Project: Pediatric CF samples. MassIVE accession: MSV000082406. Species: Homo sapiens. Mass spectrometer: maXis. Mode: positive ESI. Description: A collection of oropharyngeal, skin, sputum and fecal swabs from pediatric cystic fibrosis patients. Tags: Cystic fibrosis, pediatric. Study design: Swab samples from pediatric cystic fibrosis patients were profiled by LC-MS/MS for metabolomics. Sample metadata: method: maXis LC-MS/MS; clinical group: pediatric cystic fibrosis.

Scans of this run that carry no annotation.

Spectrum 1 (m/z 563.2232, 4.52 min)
MZ | I
149.0513 | 4
247.0866 | 4
249.1077 | 7
251.1236 | 6
251.1618 | 5
265.0828 | 4
335.1777 | 17
336.1837 | 5
337.1015 | 100
338.1069 | 26
339.1082 | 6
365.1360 | 4
404.8015 | 3
561.2948 | 5

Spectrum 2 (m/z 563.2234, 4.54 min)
MZ | I
217.0725 | 4
249.1079 | 13
250.1145 | 6
251.1596 | 5
255.0827 | 5
293.1402 | 5
305.1062 | 5
320.0924 | 4
321.1698 | 5
335.1885 | 4
337.1028 | 100
338.1070 | 22
561.2177 | 6
561.2721 | 6

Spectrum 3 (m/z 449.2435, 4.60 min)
MZ | I
91.0730 | 4
106.0355 | 4
125.0972 | 6
127.1058 | 5
227.1095 | 5
260.1134 | 5
270.1426 | 4
293.1695 | 5
333.1935 | 5
335.1825 | 9
349.1978 | 6
429.1714 | 5
447.2333 | 7
447.2919 | 100

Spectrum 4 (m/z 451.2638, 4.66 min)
MZ | I
97.0616 | 8
103.0409 | 9
131.0821 | 8
149.0555 | 7
179.1019 | 8
189.1104 | 10
249.1421 | 10
271.9648 | 10
387.7364 | 8
393.1163 | 7
433.2842 | 8
448.2923 | 17
449.2495 | 20
451.2656 | 100

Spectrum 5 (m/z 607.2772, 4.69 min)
MZ | I
103.0360 | 50
107.0445 | 18
127.0353 | 24
145.0464 | 56
163.0551 | 17
197.0609 | 15
261.1054 | 23
262.1085 | 21
267.1537 | 21
285.1569 | 16
337.1022 | 17
365.1316 | 100
366.1367 | 90
367.1421 | 43

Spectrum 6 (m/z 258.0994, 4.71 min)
MZ | I
105.0295 | 100
106.0335 | 9
159.0766 | 3
160.9879 | 3
163.0709 | 17
164.0739 | 7
178.9981 | 6
191.0572 | 3
215.0175 | 14
230.1229 | 3

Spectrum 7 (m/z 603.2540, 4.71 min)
MZ | I
261.1078 | 20
365.1338 | 100
365.1857 | 3
366.1375 | 20
367.1359 | 5

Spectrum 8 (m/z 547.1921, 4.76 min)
MZ | I
123.0426 | 8
233.0764 | 23
261.1088 | 26
262.1083 | 9
307.1500 | 14
307.1893 | 10
308.1042 | 7
309.1200 | 7
309.2069 | 7
313.1042 | 5
337.1011 | 100
338.1078 | 21
365.1347 | 5
545.2742 | 5

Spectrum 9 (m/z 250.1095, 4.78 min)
MZ | I
105.0289 | 100
135.0460 | 35
157.0639 | 15
159.0641 | 10
163.0232 | 11
163.0713 | 16
173.0405 | 11
182.0313 | 10
199.0420 | 64
200.0450 | 27
201.0389 | 18
221.0619 | 38
239.0744 | 41
240.0760 | 11

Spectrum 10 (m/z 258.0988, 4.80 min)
MZ | I
105.0292 | 100
106.0326 | 13
160.9882 | 7
163.0722 | 27
164.0740 | 7
178.9999 | 5
197.0075 | 12
215.0198 | 28
233.0307 | 4

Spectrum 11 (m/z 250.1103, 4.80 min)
MZ | I
105.0286 | 65
117.0354 | 14
135.0470 | 41
163.0727 | 15
181.0319 | 29
199.0418 | 100
200.0422 | 15
201.0440 | 9
203.0502 | 18
221.0645 | 27
235.0373 | 8
239.0743 | 66
240.0737 | 20
241.0706 | 12

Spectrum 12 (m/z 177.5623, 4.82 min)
MZ | I
77.0423 | 12
91.0489 | 15
100.9839 | 8
105.0294 | 100
105.0754 | 9
115.0081 | 9
115.0515 | 9
115.9780 | 9
119.0444 | 8
133.0113 | 10
135.1025 | 8
151.0270 | 9
167.0190 | 7
169.0132 | 7

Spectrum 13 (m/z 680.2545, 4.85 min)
MZ | I
337.1016 | 45
338.1043 | 9
365.1333 | 100
366.1383 | 23
367.1410 | 4
445.2322 | 6

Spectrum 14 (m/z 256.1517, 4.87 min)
MZ | I
105.0291 | 100
106.0303 | 6
147.9826 | 5
160.9855 | 8
163.0736 | 6
178.9991 | 5
197.0081 | 16
202.0155 | 4
215.0203 | 19

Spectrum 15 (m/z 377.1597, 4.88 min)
MZ | I
105.0300 | 16
160.9887 | 16
178.9993 | 13
191.0560 | 9
197.0086 | 20
197.0794 | 34
206.0848 | 11
209.0645 | 8
215.0206 | 59
258.0992 | 100
277.0712 | 26
295.0845 | 59
296.0841 | 9
313.0944 | 33

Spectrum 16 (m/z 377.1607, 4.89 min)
MZ | I
105.0286 | 16
160.9861 | 12
178.9994 | 20
197.0092 | 17
197.0794 | 28
206.0858 | 11
209.0654 | 10
215.0199 | 45
216.0252 | 6
258.0991 | 100
277.0704 | 15
295.0837 | 52
296.0872 | 8
313.0939 | 35

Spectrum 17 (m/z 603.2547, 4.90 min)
MZ | I
261.1067 | 29
262.1129 | 6
365.1337 | 100
366.1364 | 17

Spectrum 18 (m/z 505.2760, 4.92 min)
MZ | I
178.9939 | 4
197.0089 | 5
215.0238 | 13
245.1334 | 4
261.1082 | 26
262.1097 | 6
263.1221 | 4
265.1346 | 5
267.1545 | 100
268.1593 | 11
295.0824 | 4
313.0870 | 3
447.1662 | 3

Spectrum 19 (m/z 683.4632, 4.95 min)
MZ | I
335.2089 | 3
337.1028 | 9
338.1041 | 4
353.2273 | 100
354.2277 | 14
355.2399 | 3
365.1337 | 18
366.1381 | 9
371.2265 | 17
372.2299 | 5
387.2037 | 8

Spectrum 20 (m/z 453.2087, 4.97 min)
MZ | I
100.9870 | 10
119.0832 | 11
183.0979 | 11
200.1549 | 12
207.1077 | 10
209.0789 | 11
215.0202 | 10
229.0886 | 12
243.1137 | 11
261.0983 | 11
370.2004 | 10
419.2368 | 11
451.2622 | 20
453.2111 | 100

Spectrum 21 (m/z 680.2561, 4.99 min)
MZ | I
337.1031 | 44
338.1077 | 11
353.2267 | 8
365.1332 | 100
366.1388 | 22

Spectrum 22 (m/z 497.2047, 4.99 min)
MZ | I
109.0579 | 4
129.0616 | 5
151.1055 | 4
193.1627 | 4
259.0906 | 42
260.0995 | 6
261.1079 | 100
262.1110 | 23
369.2008 | 6
377.1530 | 6
437.1805 | 14
438.1776 | 6
495.3249 | 7
497.2078 | 12

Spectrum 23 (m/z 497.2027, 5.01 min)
MZ | I
117.0658 | 6
175.1077 | 9
197.0887 | 8
229.0768 | 5
259.0902 | 13
260.0931 | 8
261.1072 | 100
262.1103 | 14
267.1133 | 6
337.1049 | 7
369.1972 | 5
377.1573 | 20
437.1727 | 15
495.2511 | 6

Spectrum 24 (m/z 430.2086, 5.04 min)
MZ | I
105.0290 | 47
113.0462 | 6
117.0670 | 6
131.0471 | 6
131.0820 | 14
142.0765 | 8
149.0557 | 100
151.0632 | 8
159.0592 | 13
163.0723 | 13
231.1364 | 6
235.1311 | 10
236.1275 | 6
247.1163 | 9

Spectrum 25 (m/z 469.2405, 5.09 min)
MZ | I
89.0563 | 9
173.0920 | 12
233.0785 | 25
259.0897 | 100
260.1019 | 16
261.1074 | 87
262.1172 | 10
271.1047 | 9
294.1770 | 9
340.9519 | 9
365.1245 | 9
467.2555 | 13
467.3053 | 13
469.2358 | 20

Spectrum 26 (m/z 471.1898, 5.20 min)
MZ | I
119.0827 | 10
209.0457 | 12
227.0584 | 42
227.1274 | 16
245.0664 | 57
259.0819 | 10
261.1046 | 45
263.0791 | 100
264.0838 | 10
281.0981 | 11
283.0819 | 15
301.0937 | 44
319.1060 | 16
471.1873 | 51

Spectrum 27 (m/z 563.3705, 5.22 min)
MZ | I
213.0604 | 3
235.0945 | 3
250.1714 | 3
252.0841 | 3
261.1060 | 6
325.1999 | 4
337.1024 | 12
338.1007 | 9
351.2077 | 3
365.1332 | 4
430.1667 | 3
471.1846 | 4
561.3370 | 12
563.3723 | 100

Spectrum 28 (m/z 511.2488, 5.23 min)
MZ | I
105.0628 | 9
131.0796 | 10
189.1093 | 13
207.1340 | 12
223.1278 | 12
227.1208 | 9
231.0532 | 9
245.1386 | 13
267.1161 | 50
285.1174 | 13
307.1112 | 12
351.1990 | 10
509.3177 | 12
511.2547 | 100

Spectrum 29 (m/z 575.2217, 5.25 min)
MZ | I
261.1060 | 45
262.1106 | 8
337.1013 | 100
338.1049 | 21
365.1332 | 49
366.1396 | 9

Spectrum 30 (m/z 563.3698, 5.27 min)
MZ | I
103.0497 | 4
156.1081 | 4
178.1243 | 5
193.1551 | 4
249.1510 | 6
251.1772 | 4
337.1009 | 35
338.1081 | 6
351.2051 | 5
387.2401 | 4
447.2682 | 4
539.0869 | 4
561.3307 | 13
563.3730 | 100
